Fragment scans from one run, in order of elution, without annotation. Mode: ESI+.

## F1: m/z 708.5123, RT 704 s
607.392 1000 | 663.453 932 | 551.329 893 | 495.266 686 | 608.395 470 | 664.456 401 | 552.334 285 | 496.271 171 | 665.464 134 | 573.485 108 | 439.201 99 | 609.396 87 | 553.333 78 | 706.563 65 | 446.347 34 | 440.210 29 | 304.260 28 | 497.268 21

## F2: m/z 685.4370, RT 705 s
685.437 1000

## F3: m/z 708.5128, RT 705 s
607.393 1000 | 663.454 888 | 551.329 765 | 495.267 646 | 664.458 424 | 608.395 376 | 552.335 302 | 496.270 181 | 665.462 98 | 439.204 95 | 609.403 84 | 573.489 48 | 553.334 47 | 440.207 46 | 706.571 32 | 708.512 27 | 497.275 26

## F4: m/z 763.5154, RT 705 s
101.071 1000 | 164.009 239 | 621.488 167 | 719.462 140 | 599.507 108 | 760.603 97 | 120.966 96 | 457.234 75 | 622.487 69 | 763.508 67 | 102.075 61 | 600.506 44 | 759.589 41 | 761.596 35 | 720.479 33 | 458.239 28 | 497.365 23 | 145.999 22 | 59.064 22 | 184.075 22 | 760.479 20

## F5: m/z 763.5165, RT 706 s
101.071 1000 | 164.009 245 | 621.489 174 | 760.601 158 | 719.462 136 | 763.509 111 | 120.968 101 | 599.504 94 | 457.235 92 | 622.489 66 | 759.599 50 | 761.591 48 | 600.504 48 | 720.459 47 | 102.073 45 | 499.378 27 | 59.063 26 | 623.493 25 | 760.474 24 | 236.148 24

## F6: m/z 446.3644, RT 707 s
446.365 1000 | 180.065 248 | 181.068 48 | 443.343 46

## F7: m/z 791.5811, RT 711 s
791.581 1000 | 511.341 62 | 513.359 50 | 220.040 43 | 195.102 35 | 597.484 33 | 619.463 31 | 514.358 27 | 789.584 24 | 489.355 22 | 598.488 20 | 620.476 19 | 491.369 17 | 184.070 17

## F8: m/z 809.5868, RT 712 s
809.590 1000 | 529.352 120 | 211.096 83 | 599.496 68 | 806.550 58 | 531.364 49 | 807.592 48 | 146.984 45 | 527.328 45 | 530.350 44 | 621.487 42 | 622.481 29

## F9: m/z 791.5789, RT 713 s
791.581 1000 | 513.357 74 | 511.339 62 | 195.098 44 | 597.488 34 | 619.477 30 | 491.368 30 | 512.345 29 | 184.074 23 | 789.586 22 | 514.361 20 | 489.356 19 | 220.034 19 | 598.491 18 | 620.472 15 | 492.378 12 | 195.009 11 | 261.221 9 | 490.371 8 | 515.358 7 | 149.133 7 | 173.114 7

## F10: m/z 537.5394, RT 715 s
282.281 1000 | 299.307 278 | 283.282 186 | 281.297 169 | 300.308 65 | 537.536 46 | 284.290 24 | 310.314 22

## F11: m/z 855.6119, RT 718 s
855.611 1000 | 261.146 169 | 283.019 149 | 577.388 135 | 578.388 52 | 262.150 23 | 575.499 23 | 595.472 16 | 221.155 13 | 555.393 12 | 577.321 10 | 617.453 9 | 596.466 9 | 579.390 8 | 576.499 7 | 556.405 6 | 258.012 6 | 95.086 6 | 618.456 6 | 853.640 5 | 577.510 5 | 851.623 5 | 179.142 5

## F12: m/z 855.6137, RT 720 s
855.612 1000 | 261.146 167 | 283.019 150 | 577.388 140 | 578.389 50 | 262.150 37 | 595.469 25 | 575.505 22 | 579.393 16 | 221.155 15 | 555.407 13 | 617.454 13 | 556.412 11 | 284.024 10 | 597.484 9 | 596.476 8 | 573.485 8 | 576.518 6 | 618.459 6 | 261.221 6 | 203.048 6 | 599.503 5

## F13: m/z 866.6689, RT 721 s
866.670 1000 | 283.018 29 | 803.545 10 | 587.506 9 | 146.981 8 | 619.468 8

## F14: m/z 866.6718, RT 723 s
866.669 1000 | 575.509 20 | 283.014 19

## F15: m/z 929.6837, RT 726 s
929.684 1000 | 927.670 837 | 335.218 63 | 649.441 59 | 651.460 59 | 317.209 46 | 926.661 44 | 633.451 34 | 333.204 30 | 925.661 27 | 650.453 26 | 634.457 21 | 635.464 20

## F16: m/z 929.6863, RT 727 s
929.685 1000 | 927.670 224 | 335.220 85 | 651.460 65 | 652.463 35 | 317.209 24 | 336.224 22 | 633.445 21 | 649.441 16 | 926.659 14 | 925.665 13 | 635.456 12 | 595.477 9 | 653.476 7 | 650.451 6 | 636.467 6 | 634.448 5

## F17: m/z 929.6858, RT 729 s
929.685 1000 | 335.219 108 | 651.459 71 | 927.669 48 | 652.463 31 | 336.223 23 | 926.651 14 | 595.476 10 | 925.680 8 | 335.258 7 | 653.469 6

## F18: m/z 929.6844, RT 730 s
929.685 1000 | 335.220 144 | 651.460 93 | 652.463 40 | 336.222 30 | 927.675 23 | 926.656 12 | 595.476 11 | 653.463 8 | 596.474 7 | 617.453 7 | 925.653 7 | 925.694 5

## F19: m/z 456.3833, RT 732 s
456.385 1000 | 190.087 142 | 187.034 51 | 395.393 51 | 191.093 31

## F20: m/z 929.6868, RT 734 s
929.687 1000 | 927.670 462 | 926.658 268 | 925.657 157 | 651.461 61 | 333.203 49 | 909.659 48 | 647.430 43 | 335.219 42 | 760.556 40 | 652.462 34 | 841.603 26 | 329.178 25 | 334.205 25 | 331.186 21 | 909.721 21 | 633.439 21 | 315.188 19

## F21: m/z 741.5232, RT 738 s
599.503 1000 | 600.505 372 | 306.277 129 | 573.487 125 | 574.491 105 | 164.009 88 | 597.479 72 | 738.510 72 | 739.431 55 | 308.291 55 | 304.264 51 | 95.086 50 | 601.509 49 | 575.502 47 | 81.070 46 | 695.458 43 | 335.218 38 | 337.275 38 | 263.237 37 | 307.283 37 | 170.054 32 | 676.586 31 | 335.255 30 | 266.255 29 | 147.117 28 | 120.966 28

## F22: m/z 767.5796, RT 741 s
767.581 1000 | 489.355 58 | 595.465 54 | 511.334 54 | 195.101 43 | 765.611 37 | 764.523 35 | 512.344 33 | 601.506 28 | 599.500 27 | 765.513 26 | 575.509 25 | 72.082 23 | 573.481 23 | 623.503 20 | 170.056 19 | 765.462 18 | 261.220 16 | 596.462 16 | 457.235 16

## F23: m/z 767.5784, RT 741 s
767.582 1000 | 489.359 82 | 764.517 56 | 195.098 55 | 599.499 53 | 511.347 52 | 765.543 30 | 595.449 25 | 764.600 22 | 601.513 22 | 164.006 21 | 72.080 20 | 625.527 20 | 596.469 19 | 575.500 19 | 490.352 18 | 573.490 17

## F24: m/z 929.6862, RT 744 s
929.684 1000 | 927.673 107 | 333.202 72 | 651.465 59 | 926.661 35 | 649.446 27 | 925.708 26 | 652.465 23 | 926.611 21 | 334.209 21 | 650.458 20 | 925.653 19 | 335.216 18 | 597.485 18 | 317.212 12

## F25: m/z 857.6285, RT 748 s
857.627 1000 | 283.019 422 | 261.146 188 | 579.404 99 | 575.504 73 | 577.389 60 | 597.489 46 | 284.023 32 | 262.150 27 | 576.510 24 | 855.505 23 | 578.395 20 | 580.401 20 | 573.491 16 | 221.156 13 | 619.471 13 | 581.408 10 | 285.021 10 | 598.485 10 | 574.485 10 | 203.056 10

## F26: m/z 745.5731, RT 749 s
745.576 1000 | 351.216 561 | 573.492 117 | 352.219 99 | 601.507 63 | 743.593 50 | 574.492 30 | 239.236 21 | 170.061 19 | 600.500 18 | 575.498 18

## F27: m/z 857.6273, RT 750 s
857.628 1000 | 283.020 277 | 261.146 159 | 579.401 93 | 577.385 67 | 575.505 40 | 597.487 34 | 580.407 32 | 262.148 28 | 576.512 24 | 578.393 23 | 284.023 21 | 855.511 15 | 221.153 14 | 573.491 14 | 598.484 10 | 619.470 10 | 581.407 10 | 620.472 9 | 574.490 8 | 285.023 8 | 557.408 8 | 577.504 6 | 265.009 6

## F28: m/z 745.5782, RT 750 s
745.575 1000 | 351.216 793 | 573.485 219 | 743.593 148 | 352.218 148 | 574.489 107 | 601.507 71 | 335.215 48 | 486.386 41

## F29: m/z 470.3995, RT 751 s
470.400 1000 | 204.104 135 | 205.104 75

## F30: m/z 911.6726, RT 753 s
911.676 1000 | 633.448 102 | 317.211 79 | 634.451 30 | 617.454 25 | 593.458 16 | 318.213 14 | 595.457 13 | 618.451 12 | 907.641 9 | 635.464 9 | 909.692 9

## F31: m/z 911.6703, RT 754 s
911.675 1000 | 633.447 88 | 317.209 73 | 634.444 56 | 595.470 24 | 617.450 23 | 593.452 15 | 318.209 15 | 909.648 13 | 259.205 11 | 635.450 10 | 618.458 9 | 596.469 9 | 907.676 9 | 145.095 9 | 871.664 8 | 175.155 7 | 107.085 7

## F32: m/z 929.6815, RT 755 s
929.683 1000 | 927.665 143 | 333.203 85 | 649.440 45 | 651.467 39 | 652.464 36 | 635.468 35 | 334.205 32 | 926.711 27 | 317.206 21 | 926.663 19

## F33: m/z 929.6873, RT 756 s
929.686 1000 | 927.669 153 | 333.204 53 | 649.442 41 | 651.454 34 | 841.598 30 | 635.472 26 | 926.712 22 | 335.212 21 | 307.267 18 | 595.474 17

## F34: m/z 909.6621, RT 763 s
909.658 1000 | 315.197 147 | 631.437 124 | 597.487 68 | 632.438 66 | 905.682 59 | 906.690 48 | 611.473 35 | 316.193 34 | 337.277 32 | 907.668 30 | 259.207 28 | 613.492 27 | 277.215 27 | 263.236 25 | 135.120 24

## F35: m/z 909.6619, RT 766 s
909.659 1000 | 315.194 157 | 631.437 154 | 632.438 43 | 906.682 41 | 905.687 38 | 316.199 33 | 595.476 24 | 219.172 18 | 907.685 18 | 275.195 13 | 906.616 13 | 597.491 12 | 617.452 12

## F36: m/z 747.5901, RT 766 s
747.591 1000 | 351.215 512 | 352.218 133 | 745.518 52 | 745.579 25

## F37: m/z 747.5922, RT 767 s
747.591 1000 | 351.215 558 | 352.219 141 | 745.574 25 | 397.392 20

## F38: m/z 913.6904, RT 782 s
913.692 1000 | 635.469 91 | 319.228 50 | 636.474 37 | 595.468 30 | 617.455 22 | 301.209 16 | 637.469 14 | 596.485 14 | 618.457 13 | 307.265 12 | 911.670 12 | 910.677 12 | 320.224 11

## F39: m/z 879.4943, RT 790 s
286.991 1000 | 879.497 836 | 877.483 460 | 283.019 283 | 305.003 97 | 599.505 83 | 287.994 71 | 600.507 51 | 184.075 42 | 284.025 24 | 268.977 23 | 288.995 23 | 461.205 22

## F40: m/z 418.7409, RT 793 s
184.074 1000 | 163.015 702 | 125.000 449 | 86.097 354 | 335.167 350 | 189.006 293 | 333.154 271 | 332.155 267 | 334.167 262 | 155.000 210 | 181.026 189 | 131.001 169 | 225.042 161 | 157.019 159 | 199.003 144 | 185.011 143 | 191.004 137 | 140.984 133 | 143.003 132 | 203.022 130 | 174.990 129 | 167.014 125 | 169.015 116 | 95.088 100 | 239.057 98 | 81.071 98 | 331.135 92 | 176.984 86 | 187.005 86 | 200.999 85 | 241.052 84 | 281.096 84 | 352.180 83 | 251.057 80 | 166.064 79 | 171.027 79

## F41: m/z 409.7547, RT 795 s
317.180 1000 | 337.205 958 | 335.189 951 | 319.195 376 | 163.015 352 | 318.180 270 | 124.999 227 | 336.191 186 | 86.097 177 | 184.071 161 | 338.206 156 | 355.217 144 | 198.970 107 | 162.946 62 | 216.976 60 | 181.026 54 | 180.958 47

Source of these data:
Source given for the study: food metagenome
MS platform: maXis
Method: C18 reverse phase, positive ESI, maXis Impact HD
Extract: ethanol-water
Material: food
Project: GFOP - Food - Plate1-26;28
MassIVE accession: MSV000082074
